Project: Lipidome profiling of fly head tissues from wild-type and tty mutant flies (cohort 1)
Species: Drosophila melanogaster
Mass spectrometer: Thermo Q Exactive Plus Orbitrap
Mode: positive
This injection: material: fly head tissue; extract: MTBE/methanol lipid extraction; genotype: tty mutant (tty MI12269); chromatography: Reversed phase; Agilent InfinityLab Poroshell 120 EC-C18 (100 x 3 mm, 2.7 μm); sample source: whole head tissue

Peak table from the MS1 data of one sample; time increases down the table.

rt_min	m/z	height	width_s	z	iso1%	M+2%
12.52	864.536	9.4e4	17	-	-	-
12.52	365.341	8.5e4	5	-	-	-
12.52	447.915	7.7e4	18	-	-	-
12.53	688.491	3.4e5	15	-	-	-
12.53	710.518	1.0e5	10	-	-	-
12.53	526.447	9.7e4	15	-	-	-
12.53	375.305	9.7e4	10	-	-	-
12.53	653.518	9.1e4	10	-	-	-
12.53	748.548	9.0e4	17	-	-	-
12.54	740.521	2.2e5	13	-	-	-
12.54	393.372	1.5e5	12	-	-	-
12.54	758.581	1.1e5	5	-	-	-
12.54	743.565	1.0e5	11	-	-	-
12.54	628.213	8.9e4	7	-	-	-
12.54	775.559	8.9e4	8	-	-	-
12.54	840.523	8.2e4	13	-	-	-
12.54	753.547	8.2e4	13	-	-	-
12.55	829.563	2.5e5	10	-	-	-
12.55	634.389	1.2e5	11	-	-	-
12.55	416.410	1.1e5	11	-	-	-
12.55	392.264	6.0e4	6	-	-	-
12.55	397.368	5.9e4	5	-	-	-
12.55	714.507	4.5e5	18	-	-	-
12.55	860.637	9.2e4	5	-	-	-
12.55	413.341	8.6e4	18	-	-	-
12.56	354.345	5.2e5	11	-	-	-
12.56	748.519	4.4e5	4	-	-	-
12.56	731.531	2.5e5	9	-	-	-
12.56	626.216	1.8e5	14	-	-	-
12.56	487.419	1.8e5	15	-	-	-
12.56	750.504	1.7e5	11	1	44	-
12.56	1050.713	8.9e4	8	-	-	-
12.56	886.538	6.5e4	8	-	-	-
12.57	400.350	1.4e5	22	-	-	-
12.58	715.511	2.2e5	17	-	-	-
12.58	856.569	2.1e5	6	1	36	-
12.58	752.543	1.9e5	16	-	-	-
12.58	818.590	1.7e5	4	1	44	-
12.58	524.604	1.2e5	12	-	-	-
12.58	402.358	7.5e4	22	-	-	-
12.59	811.533	4.4e5	10	-	-	-
12.59	499.419	3.2e5	10	1	24	-
12.59	648.460	2.6e5	12	-	-	-
12.59	675.523	1.8e5	11	-	-	-
12.59	700.489	1.8e5	10	-	-	-
12.59	693.553	1.5e5	8	-	-	-
12.59	393.334	1.1e5	9	-	-	-
12.59	887.648	1.0e5	16	-	-	-
12.59	355.348	9.5e4	7	-	-	-
12.59	359.294	7.9e4	10	-	-	-
12.59	621.497	6.4e4	3	-	-	-
12.60	595.566	1.2e5	13	1	42	-
12.60	430.389	1.1e5	10	-	-	-
12.60	371.352	9.2e4	11	-	-	-
12.60	1014.737	8.5e4	11	1	79	-
12.60	463.378	7.2e4	11	-	-	-
12.60	365.341	7.0e4	5	-	-	-
12.60	570.473	6.7e4	14	-	-	-
12.61	433.331	6.2e5	16	1	34	-
12.61	828.560	5.2e5	10	-	-	-
12.61	794.722	2.2e5	6	1	58	-
12.61	379.393	9.7e4	12	-	-	-
12.61	307.248	8.6e4	38	-	-	-
12.61	339.289	8.0e4	17	-	-	-
12.61	316.126	6.3e4	5	-	-	-
12.61	831.586	5.9e4	8	-	-	-
12.61	523.601	6.7e5	10	-	-	-
12.61	849.549	5.0e5	14	-	-	-
12.61	692.549	2.8e5	9	-	-	-
12.61	544.494	2.7e5	8	1	32	-
12.61	655.478	2.7e5	11	-	-	-
12.61	795.514	2.7e5	7	1	39	-
12.61	681.516	2.4e5	8	-	-	-
12.61	431.179	2.1e5	8	1	37	-
12.61	789.574	1.3e5	7	-	-	-
12.61	514.447	9.8e4	15	-	-	-
12.61	355.321	7.4e4	16	-	-	-
12.61	871.530	7.0e4	15	-	-	-
12.61	394.318	6.7e4	3	-	-	-
12.62	589.519	6.2e5	18	1	51	-
12.62	479.371	6.0e5	11	-	-	-
12.62	486.415	5.4e5	14	-	-	-
12.62	492.478	2.5e5	10	1	42	-
12.62	432.885	2.4e5	29	-	-	-
12.62	495.345	1.5e5	5	-	-	-
12.62	644.402	1.1e5	11	-	-	-
12.62	413.362	1.0e5	20	-	-	-
12.62	399.178	6.6e4	2	-	-	-
12.62	492.193	6.1e4	8	-	-	-
12.62	473.439	5.7e4	2	-	-	-
12.63	776.535	1.8e5	12	-	-	-
12.63	530.478	1.4e5	6	-	-	-
12.63	518.422	1.2e5	9	1	42	-
12.63	516.462	9.0e4	7	-	-	-
12.63	935.752	8.2e4	6	-	-	-
12.63	451.378	8.1e4	9	-	-	-
12.63	353.174	8.0e4	29	-	-	-
12.63	427.378	7.0e4	9	-	-	-
12.63	591.947	5.9e4	3	-	-	-
12.64	649.463	1.4e5	10	-	-	-
12.64	873.632	6.5e4	13	-	-	-
12.65	399.346	4.7e5	24	-	-	-
12.65	387.326	3.4e5	10	-	-	-
12.65	503.450	3.1e5	9	-	-	-
12.65	634.895	2.9e5	11	2	73	-
12.65	565.911	2.3e5	62	-	-	-
12.65	408.311	1.3e5	15	-	-	-
12.65	398.399	8.8e4	7	-	-	-
12.65	319.261	8.2e4	9	-	-	-
12.65	447.915	7.0e4	9	-	-	-
12.65	676.526	6.9e4	10	-	-	-
12.65	409.404	6.7e4	14	-	-	-
12.65	489.434	6.2e4	6	-	-	-
12.66	789.510	4.0e5	16	-	-	-
12.66	482.457	2.1e5	9	1	45	-
12.66	602.502	1.1e5	6	-	-	-
12.66	656.482	1.1e5	10	-	-	-
12.66	363.304	9.1e4	10	-	-	-
12.66	840.537	8.2e4	11	-	-	-
12.66	477.424	8.0e4	5	-	-	-
12.67	458.392	3.8e5	10	-	-	-
12.67	737.515	1.9e5	12	-	-	-
12.67	314.305	1.8e5	8	-	-	-
12.67	664.511	1.5e5	8	-	-	-
12.67	464.446	1.2e5	8	-	-	-
12.67	553.510	1.1e5	3	-	-	-
12.67	723.517	1.1e5	9	-	-	-
12.67	331.299	8.6e4	6	-	-	-
12.67	594.860	8.2e4	11	-	-	-
12.67	392.264	7.8e4	4	-	-	-
12.67	835.579	6.5e4	9	-	-	-
12.67	615.486	6.3e4	8	-	-	-
12.68	480.374	2.3e5	10	-	-	-
12.68	569.305	1.1e5	11	-	-	-
12.68	388.329	1.1e5	12	-	-	-
12.68	407.388	1.5e5	10	-	-	-
12.69	708.457	1.2e5	11	-	-	-
12.69	635.900	8.4e4	18	-	-	-
12.69	392.401	7.6e4	8	-	-	-
12.70	398.342	6.4e5	10	-	-	-
12.70	739.496	2.6e5	13	-	-	-
12.70	638.466	2.2e5	10	-	-	-
12.70	501.390	1.5e5	9	-	-	-
12.70	758.472	1.3e5	9	-	-	-
12.70	820.559	1.3e5	10	-	-	-
12.70	375.374	1.3e5	8	-	-	-
12.70	411.419	1.2e5	13	-	-	-
12.70	486.355	1.1e5	18	-	-	-
12.70	658.441	8.8e4	10	-	-	-
12.70	459.395	7.4e4	8	-	-	-
12.70	354.285	5.9e4	6	-	-	-
12.70	806.646	5.8e4	8	-	-	-
12.71	579.526	4.3e5	11	-	-	-
12.71	740.543	2.6e5	11	1	48	-
12.71	441.385	1.7e5	10	-	-	-
12.71	824.483	1.4e5	12	-	-	-
12.71	892.591	1.3e5	7	-	-	-
12.71	654.530	9.2e4	10	-	-	-
12.71	495.441	8.1e4	8	-	-	-
12.71	791.627	7.7e4	8	-	-	-
12.71	315.309	6.5e4	6	-	-	-
12.72	663.507	3.2e5	10	-	-	-
12.72	714.551	2.8e5	11	1	48	-
12.72	535.300	1.5e5	9	-	-	-
12.72	362.339	1.4e5	7	-	-	-
12.72	802.444	1.0e5	10	-	-	-
12.72	368.234	9.4e4	10	-	-	-
12.72	794.553	8.1e4	7	-	-	-
12.72	301.141	7.7e4	7	-	-	-
12.72	355.357	6.9e4	4	-	-	-
12.72	805.643	6.5e4	5	-	-	-
12.73	690.552	6.3e5	9	1	37	-
12.73	645.496	4.2e5	11	1	44	-
12.73	776.520	3.5e5	8	1	45	-
12.73	778.558	1.6e5	15	-	-	-
12.73	842.575	1.3e5	12	-	-	-
12.73	418.425	1.1e5	5	-	-	-
12.73	820.454	1.1e5	5	-	-	-
12.73	796.739	9.0e4	5	-	-	-
12.73	383.352	6.9e4	6	-	-	-
12.73	316.321	6.3e4	16	-	-	-
12.74	727.507	6.2e5	9	-	-	-
12.74	674.475	5.9e5	10	-	-	-
12.74	675.508	3.9e5	10	-	-	-
12.74	395.349	2.8e5	7	-	-	-
12.74	393.315	2.6e5	7	-	-	-
12.74	367.227	1.4e5	12	-	-	-
12.74	385.415	1.4e5	7	-	-	-
12.74	551.295	1.3e5	11	-	-	-
12.74	329.005	1.3e5	4	-	-	-
12.74	435.314	8.7e4	4	-	-	-
12.74	742.478	8.7e4	8	-	-	-
12.74	424.297	8.1e4	8	-	-	-
12.74	893.594	8.0e4	9	-	-	-
12.74	679.708	7.0e4	4	-	-	-
12.74	673.480	6.6e4	4	-	-	-
12.74	424.415	6.1e4	11	-	-	-
12.74	393.291	6.1e4	5	-	-	-
12.74	431.352	1.0e5	7	-	-	-
12.74	621.974	8.9e4	34	-	-	-
